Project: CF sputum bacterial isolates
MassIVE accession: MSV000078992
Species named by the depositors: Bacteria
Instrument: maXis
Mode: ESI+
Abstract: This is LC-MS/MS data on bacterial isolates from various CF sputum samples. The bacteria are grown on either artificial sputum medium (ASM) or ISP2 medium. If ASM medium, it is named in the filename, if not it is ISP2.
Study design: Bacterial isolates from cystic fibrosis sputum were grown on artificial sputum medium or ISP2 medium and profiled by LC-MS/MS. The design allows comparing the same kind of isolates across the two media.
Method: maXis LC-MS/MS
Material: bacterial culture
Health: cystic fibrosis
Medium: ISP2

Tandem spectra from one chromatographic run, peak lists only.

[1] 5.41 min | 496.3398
184.0672(100)
104.1003(27)
86.9252(16)
248.9666(15)
428.9734(15)
295.0766(14)
369.1833(14)
158.9911(14)
227.0446(14)
259.0622(14)
313.2726(13)
382.8281(13)
177.0874(13)
167.0663(12)
383.1123(12)
197.0765(12)
387.0790(12)
353.1564(12)

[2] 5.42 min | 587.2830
437.1918(100)
438.1931(34)
172.0874(21)
365.0966(19)
78.9333(18)
399.2090(18)
399.0302(17)
173.0741(16)
395.2043(16)
431.1890(16)
344.9087(16)
64.9603(15)
340.9113(15)
439.1995(15)
516.8139(15)
157.0578(15)
171.1126(14)
409.0679(14)

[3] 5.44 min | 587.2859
437.1924(100)
173.0723(42)
439.1949(27)
369.8715(21)
461.8190(19)
498.9070(18)
106.9443(17)
296.9640(17)
171.0865(16)
174.1291(15)
348.0749(15)
440.8392(15)
584.3274(15)
436.0526(15)
432.1064(14)
461.2848(13)
329.8750(13)
416.8220(13)

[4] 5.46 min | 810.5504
396.3417(100)
397.3500(62)
466.3453(32)
687.0190(32)
497.0381(31)
438.1982(28)
451.1966(27)
547.7107(27)
259.8026(26)
724.7570(25)
709.1539(25)
437.1832(24)
485.9059(24)
243.9380(23)
792.4474(23)
327.1598(22)
312.0796(22)
531.9942(22)

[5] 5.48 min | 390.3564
328.3179(100)
284.2905(85)
329.3172(27)
124.1469(17)
156.0446(14)
276.9247(14)
377.7998(14)
123.0718(13)
132.9799(13)
240.2604(13)
254.9479(13)
132.0945(13)
191.8991(13)
241.1030(13)
135.0737(12)
146.1152(11)
221.1003(11)
226.1402(11)

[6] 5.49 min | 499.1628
184.0701(100)
124.9881(35)
292.0544(33)
228.9072(32)
339.1320(28)
182.8336(27)
312.2167(27)
216.1757(26)
315.2791(26)
142.9906(26)
185.0733(26)
186.0762(26)
393.8449(26)
413.2717(26)
453.1628(26)
134.8541(25)
268.9247(25)
202.8184(25)

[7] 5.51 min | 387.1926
284.2920(100)
328.3151(77)
372.3473(42)
132.0979(28)
197.0512(27)
254.0590(27)
359.2504(25)
282.0232(22)
132.1160(21)
102.0470(20)
127.0297(20)
175.0097(20)
331.1228(20)
346.2621(20)
146.1146(20)
177.0157(19)
385.2803(18)
257.1029(18)

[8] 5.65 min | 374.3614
312.3242(100)
374.3585(40)
313.3302(19)
356.3517(15)
135.0759(6)
145.0966(6)
286.3026(6)
372.2974(5)
182.0273(5)
151.1133(5)
294.3127(5)
312.2024(5)
304.0930(5)
324.3181(5)
174.1080(5)
357.3524(5)
254.2810(5)
318.1823(5)

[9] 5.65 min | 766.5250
437.1901(100)
438.1939(21)
352.3163(17)
439.2045(11)
353.3222(6)
311.9352(4)
378.0238(4)
438.1447(4)
127.0656(4)

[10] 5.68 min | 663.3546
663.3568(100)
437.1931(91)
349.1824(56)
338.2951(31)
437.2381(31)
312.8676(30)
299.9513(29)
136.0676(26)
414.2595(25)
454.1813(24)
510.3803(24)
300.2546(24)
363.2252(24)
431.1605(23)
487.6533(23)
301.2621(22)
352.3123(22)
242.9201(22)

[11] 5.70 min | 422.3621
422.3561(100)
143.0694(44)
420.4092(40)
142.0432(39)
357.3560(38)
314.0303(36)
131.0462(35)
420.2827(34)
136.0584(32)
314.9053(32)
304.9930(32)
346.9074(31)
166.0831(30)
361.9715(30)
406.2848(30)
246.9432(28)
357.3619(28)
419.2841(28)

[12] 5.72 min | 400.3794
338.3388(100)
400.3770(95)
337.3213(37)
339.3454(33)
340.3626(29)
382.3618(27)
341.3785(21)
127.1018(20)
339.7520(19)
245.0894(19)
298.3032(17)
209.0915(17)
383.3713(17)
180.9689(16)
338.3928(16)
129.1128(16)
245.0240(16)
137.0884(15)

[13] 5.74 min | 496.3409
184.0685(100)
104.0986(45)
181.0242(23)
127.0074(16)
120.0817(15)
185.0765(15)
239.0652(15)
362.8912(15)
467.2650(14)
195.0372(13)
177.9754(13)
233.9068(12)
235.1134(12)
331.1446(12)
337.0944(12)
124.9929(12)
313.2721(12)
189.0899(11)

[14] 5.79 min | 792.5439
437.1916(100)
438.1961(38)
376.3130(12)
680.2248(9)
248.1132(8)
377.3239(8)
199.9636(7)
382.3413(7)
435.2053(7)
775.9999(7)
177.1534(7)
571.9423(6)
427.1659(6)
272.9656(6)
380.3400(6)
654.9246(6)
360.7867(6)
243.9378(5)

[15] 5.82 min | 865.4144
451.2069(100)
453.1677(51)
452.2071(44)
454.1771(19)
437.1896(17)
270.0283(13)
437.9573(12)
386.6873(11)
453.2020(11)
561.1266(11)
441.2903(11)
350.8903(11)
455.3132(10)
559.7466(10)
439.2072(10)
773.7238(10)
509.2204(9)
607.1199(9)

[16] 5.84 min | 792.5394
437.1907(100)
378.3324(64)
438.1926(62)
376.3162(53)
379.3374(18)
380.3423(13)
279.1307(13)
628.8068(12)
666.7909(12)
99.0465(12)
280.7119(12)
368.1404(12)
303.1226(11)
381.1988(11)
644.2617(11)
223.0987(11)
642.5055(11)
97.0213(10)

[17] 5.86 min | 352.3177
106.0808(100)
336.3206(61)
177.2226(60)
273.2456(51)
162.9213(46)
208.9159(38)
337.3248(36)
310.1603(35)
237.0426(34)
228.9435(34)
352.3202(34)
251.0714(33)
122.0895(30)
243.1279(30)
338.3469(30)
91.8993(29)
128.0568(29)
349.1936(29)

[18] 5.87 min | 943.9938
545.7527(100)
600.2384(94)
318.2361(90)
432.6822(90)
773.9854(90)
485.1459(84)
944.0027(82)
571.3488(78)
734.0964(78)
828.8005(78)
836.0043(78)
327.2249(74)
464.2128(71)
437.2339(69)
856.0147(69)
820.6702(67)
759.8093(63)
765.8262(57)

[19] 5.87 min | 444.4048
338.3388(100)
380.3451(80)
382.3679(73)
383.3755(68)
384.3755(66)
444.4008(56)
134.0905(52)
438.0747(50)
280.0791(49)
410.3207(47)
383.4087(43)
146.1129(38)
237.0977(38)
245.1828(38)
377.8736(38)
441.3731(38)
425.1547(38)
426.4063(38)

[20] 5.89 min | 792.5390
437.1900(100)
378.3290(89)
438.1940(64)
376.3119(57)
439.2038(37)
377.3120(33)
521.2836(26)
605.5729(26)
267.1009(25)
367.6904(25)
667.8193(25)
185.9867(24)
677.3906(24)
693.7631(24)
438.2296(24)
703.5443(23)
462.2259(23)
396.3564(22)

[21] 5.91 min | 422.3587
420.3412(100)
422.3572(79)
419.3934(39)
364.3216(37)
149.0222(36)
225.1420(36)
246.9866(36)
334.1384(32)
212.1287(31)
381.1950(30)
383.1552(30)
187.0273(29)
377.4557(29)
147.1167(28)
218.9077(28)
268.3051(26)
393.2186(26)
420.4027(24)

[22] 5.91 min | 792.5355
437.1895(100)
379.3300(41)
378.3289(33)
376.3156(31)
438.1941(23)
353.2911(18)
104.1025(18)
226.9518(18)
396.3363(17)
457.1411(17)
647.7458(17)
329.1638(16)
358.1505(15)
501.9070(15)
243.7423(15)
437.9828(15)
473.0632(15)
683.0253(15)

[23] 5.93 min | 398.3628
398.3589(100)
338.3372(85)
336.3223(63)
396.3411(49)
337.3252(43)
380.3564(37)
150.1097(24)
339.3397(16)
102.0826(16)
222.0951(13)
396.3816(13)
310.3138(13)
389.1913(13)
292.3091(12)
111.1199(12)
123.1114(12)
172.1133(12)
252.2260(12)

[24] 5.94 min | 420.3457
356.3471(100)
418.3857(96)
313.3274(33)
312.3241(33)
405.1535(29)
358.3533(26)
138.0636(26)
418.4260(26)
230.9614(24)
78.0395(24)
319.9164(23)
142.0546(22)
161.9979(22)
253.1464(22)
173.1249(22)
273.0773(22)
297.3273(22)
318.0721(21)

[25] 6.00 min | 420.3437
418.3863(100)
356.3502(59)
420.3449(38)
146.1120(24)
358.3531(24)
357.3535(17)
400.3700(15)
132.0978(14)
249.1169(14)
258.8986(13)
222.1781(13)
405.1653(13)
351.0167(12)
247.0205(11)
219.0162(10)
289.2048(10)
293.2213(10)
314.3343(10)

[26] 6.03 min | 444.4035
444.4044(100)
380.3535(60)
382.3622(49)
339.3379(31)
146.1125(26)
442.3838(24)
355.2727(22)
369.1367(22)
205.1004(21)
139.1086(20)
236.8989(20)
132.0960(20)
379.1435(19)
384.3874(19)
257.2663(19)
261.1614(19)
419.1619(19)
229.1243(18)

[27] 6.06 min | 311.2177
258.2796(100)
215.0922(64)
174.1832(61)
167.8958(60)
159.1395(58)
165.1026(58)
200.1966(55)
252.1289(55)
269.1602(55)
105.0232(54)
147.0351(51)
257.2631(51)
202.2128(45)
138.0851(44)
252.2047(44)
170.1695(43)
115.0300(42)
217.9994(41)

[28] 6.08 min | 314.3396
258.2741(100)
257.2720(30)
212.2328(29)
157.0551(27)
187.1060(25)
240.2654(23)
294.3127(22)
125.0885(21)
234.0680(21)
258.3038(20)
187.0271(20)
182.7958(17)
202.2179(15)
228.8949(15)
126.1008(13)
188.2016(8)
259.3120(7)

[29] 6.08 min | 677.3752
677.3710(100)
396.3409(9)
352.3150(7)
321.1810(4)
640.9425(4)
347.1678(4)
352.2258(4)
240.2303(4)
177.1111(4)
397.2435(4)
145.0487(4)
331.2893(4)
662.9838(4)
319.1732(4)
332.2786(4)
209.0795(3)
519.1137(3)
385.2099(3)

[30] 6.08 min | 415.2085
312.3243(100)
356.3500(98)
119.0799(22)
132.0956(20)
182.9949(18)
233.0403(13)
401.3699(13)
312.3817(12)
124.0470(12)
280.2928(12)
73.9772(12)
268.2951(12)
278.2370(12)
391.1131(12)
171.1307(11)
331.2169(11)
135.0749(11)
302.1877(11)

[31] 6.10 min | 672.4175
396.3419(100)
331.2806(92)
313.2693(75)
397.3429(59)
352.3489(39)
332.2872(37)
239.2312(35)
374.0075(35)
342.9196(33)
91.1036(32)
145.0438(32)
242.0645(30)
398.3504(30)
581.9393(30)
621.1763(30)
163.0480(27)
378.3264(27)
504.2804(27)

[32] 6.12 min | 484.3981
484.3920(100)
310.8576(33)
438.2575(32)
214.9167(29)
441.1235(29)
469.1507(29)
203.0224(28)
398.8712(26)
468.8189(26)
262.9226(25)
346.8216(25)
126.9469(24)
427.7298(24)
441.0233(24)
350.1010(23)
404.9978(23)
329.2431(22)
409.8167(22)

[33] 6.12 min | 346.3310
298.3067(100)
198.0385(16)
284.2918(16)
98.9673(12)
346.3312(12)
276.0942(11)
328.3123(11)
299.1861(11)
327.2210(11)
344.3702(11)
55.8979(10)
118.0799(10)
211.1966(10)
130.9958(10)
149.0040(10)
326.3362(10)
119.0809(9)
282.1771(9)

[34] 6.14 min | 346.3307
298.3069(100)
299.3118(72)
346.3297(41)
344.3522(32)
331.2317(26)
116.9863(24)
217.1128(21)
201.0090(21)
284.2943(21)
298.3647(21)
87.0904(21)
300.3061(20)
329.3248(19)
103.0807(19)
232.0545(19)
293.0583(18)
282.1805(18)
289.0666(17)

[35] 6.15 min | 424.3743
422.3574(100)
220.9295(57)
318.2251(35)
357.0782(35)
157.0129(35)
313.0786(35)
252.9125(31)
256.2584(31)
221.0470(30)
161.0625(30)
422.2012(30)
193.0667(29)
322.3090(28)
142.0975(27)
351.1255(27)
306.0044(27)
191.0952(26)
227.1436(26)

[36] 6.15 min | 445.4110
382.3626(100)
383.3676(92)
339.3447(53)
145.0488(52)
306.8403(51)
271.2658(49)
335.8462(49)
385.3821(48)
350.0191(47)
403.1862(45)
441.9179(45)
304.9890(44)
295.3145(43)
302.8975(42)
443.3410(42)
264.9201(41)
289.2865(41)
445.4093(41)

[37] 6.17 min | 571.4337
571.4317(100)
256.2563(50)
155.0940(49)
177.1058(47)
301.2167(44)
298.8905(40)
440.4012(40)
531.2966(39)
569.2649(39)
300.2860(36)
464.0021(36)
380.3053(36)
432.7270(36)
451.8600(35)
157.0751(34)
350.8867(34)
240.2355(33)
267.1558(32)

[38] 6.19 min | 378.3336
313.3270(100)
119.0093(88)
178.0498(81)
314.3341(81)
313.7302(80)
316.3363(77)
357.1948(74)
362.2549(72)
270.1856(67)
205.0744(65)
318.2145(65)
288.8908(61)
222.0777(59)
237.0669(59)
338.8756(59)
228.9584(58)
184.2028(57)
354.9010(51)

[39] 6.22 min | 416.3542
256.2606(100)
416.3545(39)
257.2658(35)
356.3505(23)
171.1361(19)
231.2491(19)
373.2198(19)
268.9770(18)
166.0983(18)
119.0758(17)
181.0919(17)
338.3412(17)
356.2487(17)
149.0116(16)
207.1109(16)
349.1748(15)
356.3831(15)
379.1391(15)

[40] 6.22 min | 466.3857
466.3854(100)
464.3018(14)
314.2767(12)
322.9524(12)
161.0499(12)
391.3930(11)
364.2192(11)
463.2840(10)
385.8628(10)
354.7587(9)
455.9254(9)
397.1567(9)
402.8348(9)
453.8589(9)
413.2071(9)
231.9515(8)
291.1881(8)
433.1331(8)

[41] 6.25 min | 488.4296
488.4292(100)
382.3629(74)
426.3912(47)
132.1026(22)
368.3084(19)
384.3660(18)
486.8229(16)
424.8668(16)
374.1812(15)
397.9182(14)
188.1418(13)
427.3843(13)
379.0460(13)
346.0921(13)
214.9692(13)
251.0397(12)
300.9166(12)
447.0898(12)

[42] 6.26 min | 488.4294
488.4290(100)
382.3625(76)
338.3376(44)
426.3966(44)
209.1258(32)
220.9348(28)
206.9563(28)
158.9636(24)
210.0475(23)
433.2408(23)
453.2064(22)
244.0780(22)
320.3299(22)
139.8369(21)
146.1124(21)
157.0928(20)
379.1934(20)
336.8717(19)

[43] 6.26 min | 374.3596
356.3493(100)
312.3268(88)
324.3243(80)
185.1289(63)
281.3257(41)
374.3616(41)
112.9861(38)
165.0513(36)
212.1085(36)
239.8629(35)
146.1124(35)
122.0740(34)
315.9933(34)
102.0833(33)
245.0986(33)
152.9977(31)
372.3480(31)
372.2019(31)

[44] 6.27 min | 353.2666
338.3377(100)
106.0791(72)
102.0839(39)
134.0928(30)
338.3779(27)
126.9537(26)
297.1769(24)
199.1040(22)
294.3236(21)
309.8764(21)
219.0197(20)
337.1858(18)
276.3325(18)
111.1159(18)
286.8789(18)
315.1380(17)
226.2061(16)
91.9737(16)

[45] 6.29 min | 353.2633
338.3341(100)
106.0782(56)
96.9135(29)
313.2086(28)
102.0860(25)
236.9075(25)
150.9862(24)
328.9505(24)
212.8507(23)
312.3436(21)
278.8580(21)
294.3197(19)
149.0173(18)
287.2831(17)
211.9084(17)
219.7827(17)
310.3069(16)
336.1888(16)

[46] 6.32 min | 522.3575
184.0672(100)
104.0993(50)
428.8824(40)
364.3517(39)
317.1752(38)
274.9184(37)
306.1364(35)
145.0487(33)
241.0658(30)
475.1247(30)
385.1748(29)
419.1771(29)
459.3083(29)
175.0939(29)
242.0057(29)
166.0725(28)
335.1754(26)
382.3686(24)

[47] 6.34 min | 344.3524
344.3487(100)
326.3347(65)
327.3398(42)
342.3757(39)
230.2384(38)
298.2203(31)
296.1898(26)
102.0832(26)
282.3073(24)
165.1662(23)
300.3302(23)
225.0405(21)
141.0629(20)
256.8384(19)
301.1686(19)
129.8824(17)
298.3131(16)
283.2777(15)

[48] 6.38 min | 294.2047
161.0908(100)
162.0916(49)
137.0555(35)
187.0732(33)
117.0679(31)
178.8841(29)
248.9819(29)
203.1014(28)
277.0832(28)
166.0544(25)
280.1084(24)
221.1532(24)
221.1219(23)
278.0776(23)
180.1076(22)
135.0712(22)
161.0572(22)
219.0869(22)

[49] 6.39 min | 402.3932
340.3528(100)
402.3896(89)
338.3368(52)
400.3812(33)
341.3556(28)
339.3400(24)
369.1358(20)
384.3817(19)
319.0699(17)
214.2111(15)
273.1003(15)
327.1414(14)
140.0437(14)
383.1702(13)
102.0836(12)
191.0151(12)
366.1499(12)
173.1405(12)

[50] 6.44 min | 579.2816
353.2632(100)
354.2623(27)
249.0044(17)
230.9867(15)
231.9889(15)
341.0505(14)
176.9760(13)
208.1857(12)
275.2548(12)
109.0200(11)
541.1102(11)
343.0275(11)
115.0275(10)
293.2180(10)
225.1178(10)
222.9855(10)
426.8533(10)
481.3243(10)

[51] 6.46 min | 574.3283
313.2717(100)
240.2361(62)
314.2760(55)
239.2332(53)
421.2280(40)
94.9840(26)
256.2738(26)
333.1383(24)
137.1299(23)
332.2855(23)
344.9413(23)
239.2618(22)
354.2671(22)
109.0885(21)
326.1416(21)
466.2498(21)
222.2284(21)
285.0211(21)

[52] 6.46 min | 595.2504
595.2442(100)
282.9810(32)
387.2329(26)
371.1884(25)
265.9633(25)
207.1247(24)
398.0206(24)
473.9237(24)
357.0078(22)
373.2458(22)
183.9919(21)
233.0310(21)
577.2210(21)
386.9022(21)
200.9999(20)
128.9812(20)
181.9492(20)
421.2484(20)

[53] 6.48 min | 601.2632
601.2601(100)
301.0608(15)
540.0814(14)
156.9876(14)
177.1108(14)
319.2295(14)
413.9868(14)
300.2846(13)
510.0775(13)
146.9959(12)
578.6795(12)
580.3414(11)
90.9630(11)
286.9758(11)
550.9642(11)
404.1365(10)
405.9624(10)
438.3689(10)

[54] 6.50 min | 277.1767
179.1024(100)
109.0947(38)
180.1236(30)
171.0135(28)
161.0916(26)
147.0756(25)
237.0849(24)
177.1189(24)
235.1863(24)
163.0708(23)
223.0152(23)
165.0509(20)
99.9732(20)
157.0999(20)
158.0615(19)
162.0131(19)
144.0869(18)
219.0869(18)

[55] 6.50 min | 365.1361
104.9940(100)
347.0916(27)
350.3574(26)
249.0698(25)
200.0761(22)
335.2007(22)
339.2195(21)
184.1836(21)
187.9423(21)
194.1960(20)
159.9708(18)
186.9073(17)
232.0784(17)
277.0969(17)
320.8564(17)
269.0744(16)
312.0721(12)
360.2464(11)

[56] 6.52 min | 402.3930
340.3540(100)
402.3898(91)
341.3566(36)
270.2787(22)
400.3760(14)
385.3800(13)
384.3771(13)
298.3008(12)
387.1485(12)
296.3264(10)
253.2096(10)
338.3404(10)
268.0681(9)
146.9864(9)
305.1832(9)
357.2393(9)
293.1260(8)
254.9952(8)

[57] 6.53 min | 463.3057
463.2993(100)
437.5367(30)
189.9936(27)
419.1646(26)
418.2364(25)
360.9756(23)
426.9930(22)
281.9395(22)
287.0166(21)
298.8730(21)
400.0994(21)
460.3234(21)
210.0010(20)
309.8933(20)
461.2630(19)
269.0026(19)
337.1596(19)
210.0212(18)

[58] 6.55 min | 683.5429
353.2625(100)
354.2703(31)
341.3111(21)
496.8818(21)
621.7560(20)
432.0355(19)
227.1971(18)
279.2797(18)
395.2983(18)
258.8921(17)
267.2710(17)
287.0939(17)
323.2198(17)
348.9843(17)
576.1888(17)
320.7742(17)
380.3391(17)
617.0323(17)

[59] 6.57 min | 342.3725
342.3695(100)
230.2425(20)
174.1796(18)
212.2336(12)
298.3434(9)
324.3667(8)
156.1686(5)
163.0733(5)
176.1879(5)
217.0947(5)
207.1791(4)
157.1772(4)
256.2547(4)
175.1937(4)
269.3027(4)
328.2684(4)
184.2051(4)
318.8707(4)

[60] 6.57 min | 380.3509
380.3478(100)
263.0834(55)
281.1915(55)
341.6972(55)
113.9608(51)
293.0610(48)
299.1859(47)
246.2112(42)
198.9154(40)
322.2012(38)
320.2293(34)
335.1640(32)
235.9954(15)
287.9643(10)
